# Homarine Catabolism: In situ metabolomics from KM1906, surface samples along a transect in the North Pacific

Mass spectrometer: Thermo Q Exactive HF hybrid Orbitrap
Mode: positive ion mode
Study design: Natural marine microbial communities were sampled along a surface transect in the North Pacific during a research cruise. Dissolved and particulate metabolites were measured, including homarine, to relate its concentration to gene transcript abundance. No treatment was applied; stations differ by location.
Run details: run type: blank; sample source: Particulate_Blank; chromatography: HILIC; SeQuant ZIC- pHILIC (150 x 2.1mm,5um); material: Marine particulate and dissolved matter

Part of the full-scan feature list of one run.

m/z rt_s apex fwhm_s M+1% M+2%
647.885 1004 3.1e4 9 - -
171.138 1004 3.1e4 23 - -
219.990 1004 3.0e4 9 - -
115.558 1004 2.8e4 6 - -
368.959 1004 2.6e4 5 - -
85.051 1005 4.1e4 24 - -
144.031 1005 3.5e4 46 - -
104.107 1005 3.4e4 36 - -
120.056 1005 3.2e4 24 - -
223.021 1005 3.2e4 12 - -
143.040 1005 3.0e4 11 - -
375.116 1005 2.5e4 10 - -
142.048 1006 4.9e4 26 - -
96.056 1007 3.3e4 19 - -
77.039 1008 5.8e4 14 - -
350.017 1009 3.3e4 16 - -
215.164 1009 3.2e4 14 - -
84.056 1009 3.2e4 5 - -
157.134 1009 2.9e4 12 - -
211.097 1009 2.9e4 14 - -
151.097 1009 2.8e4 5 - -
216.095 1009 6.7e4 59 - -
201.001 1009 4.1e4 12 - -
239.964 1009 3.5e4 28 - -
99.067 1009 3.3e4 14 - -
289.984 1009 3.3e4 25 - -
218.003 1009 3.2e4 18 - -
228.019 1009 3.1e4 15 - -
247.961 1009 2.8e4 24 - -
70.041 1009 2.4e4 6 - -
101.028 1010 6.4e4 33 - -
99.988 1010 3.3e4 19 - -
272.143 1010 3.0e4 16 - -
86.097 1010 2.8e4 19 - -
89.060 1010 2.8e4 13 - -
85.077 1011 2.7e4 19 - -
122.097 1012 3.1e4 24 - -
191.958 1012 2.6e4 7 - -
195.088 1013 3.6e4 17 - -
383.400 1013 2.6e4 17 - -
183.033 1014 3.6e4 43 - -
180.073 1014 2.8e4 12 - -
101.108 1014 2.8e4 9 - -
304.993 1015 3.0e4 22 - -
523.896 1015 3.0e4 7 - -
80.050 1016 9.2e4 69 - -
416.979 1016 4.4e4 14 - -
243.017 1016 3.7e4 37 - -
116.953 1017 2.4e4 9 - -
336.326 1018 3.5e4 38 - -
254.999 1019 3.8e4 35 - -
227.261 1019 3.8e4 6 - -
382.130 1019 3.5e4 12 - -
234.134 1019 2.9e4 15 - -
159.008 1019 2.9e4 6 - -
113.071 1019 2.7e4 15 - -
136.997 1019 2.5e4 11 - -
164.128 1019 4.2e4 30 - -
142.123 1019 3.8e4 67 - -
178.023 1019 2.9e4 5 - -
230.140 1019 2.7e4 30 - -
199.053 1019 2.7e4 44 - -
242.996 1019 2.5e4 10 - -
77.039 1020 5.9e4 12 - -
99.067 1020 3.9e4 68 - -
96.056 1020 3.8e4 5 - -
123.396 1020 2.8e4 15 - -
89.108 1020 2.4e4 5 - -
122.687 1021 3.2e4 55 - -
212.938 1023 4.2e4 122 - -
215.164 1023 3.3e4 19 - -
214.971 1023 2.6e4 14 - -
89.060 1023 2.4e4 7 - -
77.039 1024 4.8e4 5 - -
219.990 1024 2.9e4 15 - -
65.012 1024 2.3e4 9 - -
83.039 1025 6.8e4 6 - -
67.042 1025 3.2e4 20 - -
188.923 1026 3.9e4 6 - -
260.009 1026 3.5e4 57 - -
109.102 1026 3.2e4 24 - -
499.952 1027 4.2e4 30 - -
438.998 1027 3.8e4 76 - -
116.071 1027 3.8e4 54 - -
98.097 1027 2.9e4 30 - -
172.153 1027 2.7e4 7 - -
470.939 1027 2.7e4 17 - -
316.000 1027 2.3e4 15 - -
498.917 1028 3.2e4 8 - -
137.056 1028 2.6e4 21 - -
93.041 1028 3.3e4 21 - -
143.040 1028 3.0e4 11 - -
261.006 1029 4.3e4 55 - -
267.977 1029 3.6e4 18 - -
84.056 1029 3.3e4 14 - -
304.993 1029 3.3e4 10 - -
183.036 1029 3.1e4 13 - -
141.014 1029 2.5e4 6 - -
247.961 1030 3.6e4 16 - -
73.532 1031 9.6e4 7 - -
144.138 1031 3.4e4 5 - -
368.958 1031 2.9e4 8 - -
206.934 1031 2.7e4 24 - -
454.961 1032 3.6e4 104 - -
503.913 1032 3.1e4 18 - -
73.066 1032 2.8e4 9 - -
174.993 1032 2.6e4 10 - -
153.033 1032 2.5e4 10 - -
341.104 1033 3.9e4 53 - -
290.269 1033 3.4e4 30 - -
497.919 1033 3.1e4 7 - -
523.896 1033 3.1e4 30 - -
227.024 1033 2.8e4 21 - -
123.396 1033 2.7e4 13 - -
97.065 1033 2.5e4 8 - -
272.143 1033 2.3e4 16 - -
242.996 1033 2.3e4 10 - -
91.543 1034 8.7e4 11 - -
302.998 1034 3.1e4 13 - -
77.039 1035 6.1e4 22 - -
120.056 1036 4.1e4 10 - -
398.968 1036 2.9e4 9 - -
208.967 1036 2.7e4 8 - -
225.037 1036 2.3e4 6 - -
213.972 1036 2.3e4 15 - -
329.965 1037 4.0e4 28 - -
251.985 1037 3.8e4 90 - -
175.990 1037 3.5e4 39 - -
350.017 1037 3.2e4 12 - -
98.978 1037 3.2e4 21 - -
99.971 1037 2.8e4 10 - -
171.138 1037 2.5e4 7 - -
164.136 1037 2.3e4 6 - -
183.033 1038 3.8e4 21 - -
327.001 1038 2.5e4 5 - -
543.942 1038 3.1e4 14 - -
397.972 1039 4.5e4 72 - -
180.073 1039 3.3e4 10 - -
183.994 1039 2.8e4 9 - -
95.546 1040 7.0e4 12 - -
195.088 1040 4.0e4 54 - -
228.019 1040 3.4e4 21 - -
354.099 1040 3.0e4 25 - -
122.097 1040 2.6e4 10 - -
184.075 1041 4.1e4 125 - -
215.019 1041 3.7e4 29 - -
394.007 1041 3.1e4 19 - -
126.067 1041 2.3e4 12 - -
392.288 1042 4.6e4 18 - -
60.067 1042 3.4e4 16 - -
254.999 1042 3.0e4 11 - -
229.199 1042 2.7e4 23 - -
188.923 1043 3.4e4 17 - -
353.936 1044 4.7e4 82 - -
96.056 1044 3.3e4 14 - -
382.130 1045 3.7e4 23 - -
141.114 1045 3.3e4 32 - -
130.086 1045 3.0e4 51 - -
343.154 1045 2.8e4 13 - -
73.066 1045 2.7e4 15 - -
230.065 1046 2.7e4 9 - -
215.164 1047 3.3e4 13 - -
157.134 1047 2.3e4 17 - -
261.006 1048 4.2e4 6 - -
190.050 1048 3.7e4 34 - -
111.117 1048 2.5e4 22 - -
225.985 1048 2.5e4 13 - -
101.028 1049 5.2e4 14 - -
290.269 1049 3.6e4 39 - -
197.995 1049 3.5e4 78 - -
142.996 1049 3.3e4 40 - -
240.986 1049 3.0e4 12 - -
93.041 1049 3.0e4 17 - -
141.091 1049 2.5e4 14 - -
167.107 1049 2.3e4 8 - -
218.003 1050 3.6e4 28 - -
217.006 1050 3.3e4 12 - -
329.965 1050 3.1e4 24 - -
302.998 1050 2.4e4 7 - -
88.051 1051 2.8e4 5 - -
214.971 1051 2.7e4 14 - -
89.072 1052 4.6e4 52 - -
278.995 1052 3.5e4 67 - -
131.118 1052 3.4e4 29 - -
159.008 1053 3.8e4 100 - -
167.062 1053 3.0e4 6 - -
503.913 1053 2.8e4 7 - -
647.885 1053 2.6e4 15 - -
350.017 1053 2.4e4 7 - -
183.078 1054 3.4e4 38 - -
183.036 1054 3.3e4 7 - -
144.138 1054 2.9e4 15 - -
145.028 1054 2.5e4 8 - -
219.989 1054 2.3e4 7 - -
72.045 1054 2.3e4 10 - -
128.019 1056 2.4e4 9 - -
123.396 1057 3.4e4 29 - -
316.000 1057 3.3e4 9 - -
179.054 1057 3.1e4 9 - -
120.056 1057 3.0e4 7 - -
116.953 1057 3.0e4 14 - -
151.097 1057 2.9e4 7 - -
243.016 1057 2.8e4 17 - -
115.557 1057 2.8e4 6 - -
101.028 1058 6.6e4 10 - -
305.900 1058 4.3e4 15 - -
449.953 1058 4.1e4 10 - -
175.990 1058 3.4e4 7 - -
96.056 1058 3.3e4 23 - -
201.001 1058 2.4e4 9 - -
259.937 1060 5.8e4 13 - -
319.880 1060 5.4e4 17 - -
227.264 1060 4.8e4 50 - -
439.995 1060 4.5e4 70 - -
254.999 1060 3.6e4 73 - -
183.033 1060 3.0e4 12 - -
322.914 1060 2.7e4 6 - -
320.929 1061 1.0e5 16 - -
116.107 1061 8.0e4 201 - -
157.134 1061 3.0e4 14 - -
74.531 1061 2.4e4 5 - -
441.913 1062 4.1e4 16 - -
192.062 1062 3.9e4 4 - -
337.891 1062 3.2e4 5 - -
178.023 1062 2.4e4 12 - -
102.536 1063 3.3e4 11 - -
228.019 1063 3.2e4 10 - -
366.911 1063 3.1e4 15 - -
445.925 1063 3.1e4 13 - -
121.966 1063 3.1e4 14 - -
115.060 1063 2.8e4 18 - -
262.888 1064 1.0e5 13 - -
83.038 1064 6.6e4 23 - -
308.991 1064 5.5e4 16 - -
464.930 1064 4.0e4 7 - -
84.056 1064 2.6e4 5 - -
98.978 1064 2.5e4 8 - -
536.166 1064 2.5e4 6 - -
177.026 1064 2.4e4 12 - -
101.060 1064 2.3e4 12 - -
216.095 1065 8.2e4 17 - -
346.926 1065 6.5e4 14 - -
450.949 1065 3.7e4 8 - -
144.031 1065 3.6e4 57 - -
183.035 1065 3.3e4 24 - -
398.968 1065 3.3e4 35 - -
241.155 1065 3.3e4 30 - -
87.056 1065 2.7e4 4 - -
360.906 1066 1.0e5 15 - -
325.884 1066 5.3e4 15 - -
343.154 1066 3.6e4 39 - -
153.033 1066 2.7e4 16 - -
98.097 1066 2.5e4 14 - -
145.028 1067 2.9e4 6 - -
104.107 1067 2.9e4 9 - -
93.041 1067 2.8e4 22 - -
110.060 1067 2.4e4 7 - -
141.014 1067 3.3e4 35 - -
89.108 1067 2.9e4 16 - -
83.018 1068 7.1e4 79 - -
175.990 1068 3.5e4 9 - -
230.140 1068 3.2e4 11 - -
199.053 1068 3.0e4 7 - -
339.265 1069 4.1e4 31 - -
229.950 1069 3.3e4 5 - -
360.181 1069 2.9e4 25 - -
96.053 1069 2.9e4 8 - -
140.015 1069 2.7e4 8 - -
336.326 1069 2.6e4 9 - -
172.153 1070 3.1e4 13 - -
382.130 1070 2.8e4 12 - -
213.972 1070 2.7e4 6 - -
77.039 1071 5.3e4 24 - -
397.972 1071 3.7e4 12 - -
197.995 1071 2.8e4 18 - -
497.919 1071 2.6e4 22 - -
109.102 1072 3.6e4 23 - -
190.050 1072 3.2e4 16 - -
100.040 1072 2.3e4 10 - -
116.953 1073 3.0e4 11 - -
212.165 1073 2.5e4 8 - -
394.007 1074 3.0e4 12 - -
97.001 1074 2.5e4 33 - -
188.924 1075 3.2e4 17 - -
65.012 1075 2.6e4 24 - -
179.054 1075 2.5e4 11 - -
97.065 1076 3.3e4 13 - -
201.001 1076 2.7e4 13 - -
145.028 1076 2.6e4 5 - -
108.058 1077 2.3e4 9 - -
498.917 1077 2.9e4 7 - -
101.028 1078 6.6e4 38 - -
142.048 1078 4.4e4 61 - -
137.056 1078 3.8e4 8 - -
89.072 1080 4.4e4 16 - -
424.264 1080 3.8e4 8 - -
316.000 1080 3.7e4 30 - -
191.957 1080 3.2e4 5 - -
227.024 1080 3.0e4 21 - -
341.104 1082 4.1e4 27 - -
267.977 1082 3.4e4 61 - -
343.296 1082 2.7e4 9 - -
61.049 1083 6.1e4 121 - -
241.155 1083 2.8e4 5 - -
84.064 1084 3.0e4 19 - -
647.885 1084 2.9e4 11 - -
126.067 1084 2.7e4 10 - -
542.941 1085 4.9e4 31 - -
83.039 1085 3.4e4 23 - -
98.978 1085 2.5e4 9 - -
144.138 1085 2.5e4 5 - -
247.961 1086 4.1e4 24 - -
105.034 1086 3.5e4 48 - -
229.199 1086 3.1e4 7 - -
141.114 1086 2.5e4 22 - -
169.046 1086 2.4e4 7 - -
190.050 1086 3.9e4 41 - -
99.988 1087 4.0e4 61 - -
106.038 1087 3.7e4 130 - -
131.118 1087 3.4e4 16 - -
304.993 1087 2.3e4 8 - -
124.004 1088 7.5e4 104 - -
91.030 1088 3.7e4 8 - -
191.957 1088 3.6e4 15 - -
438.998 1089 4.0e4 5 - -
239.964 1089 2.6e4 18 - -
260.009 1090 4.3e4 4 - -
140.067 1090 4.0e4 161 - -
302.998 1090 3.2e4 12 - -
212.165 1090 2.5e4 15 - -
145.028 1091 3.3e4 16 - -
110.060 1091 2.6e4 22 - -
94.066 1092 9.4e4 22 - -
227.261 1092 4.9e4 30 - -
105.045 1092 4.9e4 25 - -
197.995 1092 4.6e4 9 - -
416.979 1092 3.8e4 30 - -
89.060 1092 3.7e4 24 - -
217.006 1092 3.6e4 36 - -
159.065 1092 3.3e4 11 - -
424.263 1092 3.0e4 8 - -
101.060 1092 2.8e4 7 - -
108.057 1092 2.8e4 10 - -
98.072 1093 9.1e4 31 - -
127.073 1093 8.5e4 10 - -
336.123 1093 7.6e4 33 - -
359.139 1093 7.5e4 5 - -
77.039 1093 7.4e4 4 - -
99.056 1093 6.2e4 8 - -
84.056 1093 6.1e4 7 - -
91.042 1093 5.2e4 66 - -
121.051 1093 4.0e4 8 - -
230.085 1093 3.3e4 32 - -
74.531 1093 2.6e4 7 - -
111.067 1093 2.5e4 17 - -
89.108 1093 2.5e4 10 - -
96.045 1094 9.7e4 20 - -
116.989 1094 6.6e4 52 - -
95.086 1094 4.8e4 33 - -
86.097 1094 4.3e4 5 - -
108.045 1094 3.9e4 14 - -
143.003 1094 2.9e4 7 - -
102.536 1094 2.7e4 4 - -
123.976 1094 2.5e4 7 - -
122.097 1094 2.4e4 9 - -
159.030 1095 9.4e4 52 - -
142.123 1095 3.9e4 54 - -
272.143 1095 3.6e4 31 - -
241.155 1095 3.6e4 5 - -
153.033 1095 2.4e4 8 - -
67.042 1095 2.3e4 9 - -
96.958 1095 8.9e4 81 - -
69.045 1095 7.5e4 13 - -
136.062 1095 5.2e4 109 - -
70.041 1095 5.1e4 11 - -
87.056 1095 2.6e4 8 - -
96.053 1095 2.5e4 14 - -
180.073 1096 3.9e4 21 - -
122.072 1096 3.0e4 10 - -
273.127 1096 2.8e4 5 - -
230.065 1096 2.7e4 5 - -
226.053 1097 9.3e4 27 - -
320.109 1097 8.2e4 37 - -
77.039 1097 7.1e4 14 - -
262.050 1097 5.2e4 27 - -
97.077 1097 4.6e4 45 - -
144.138 1097 4.3e4 23 - -
274.274 1097 3.9e4 29 - -
290.269 1097 3.8e4 37 - -
97.065 1097 2.9e4 9 - -
260.009 1097 2.9e4 7 - -
122.687 1098 3.3e4 55 - -
89.060 1098 2.9e4 8 - -
105.074 1098 2.4e4 15 - -
236.113 1099 7.7e4 71 - -
142.996 1099 3.3e4 33 - -
84.045 1099 2.7e4 10 - -
649.883 1099 2.5e4 7 - -
199.053 1100 4.6e4 15 - -
177.026 1100 3.1e4 17 - -
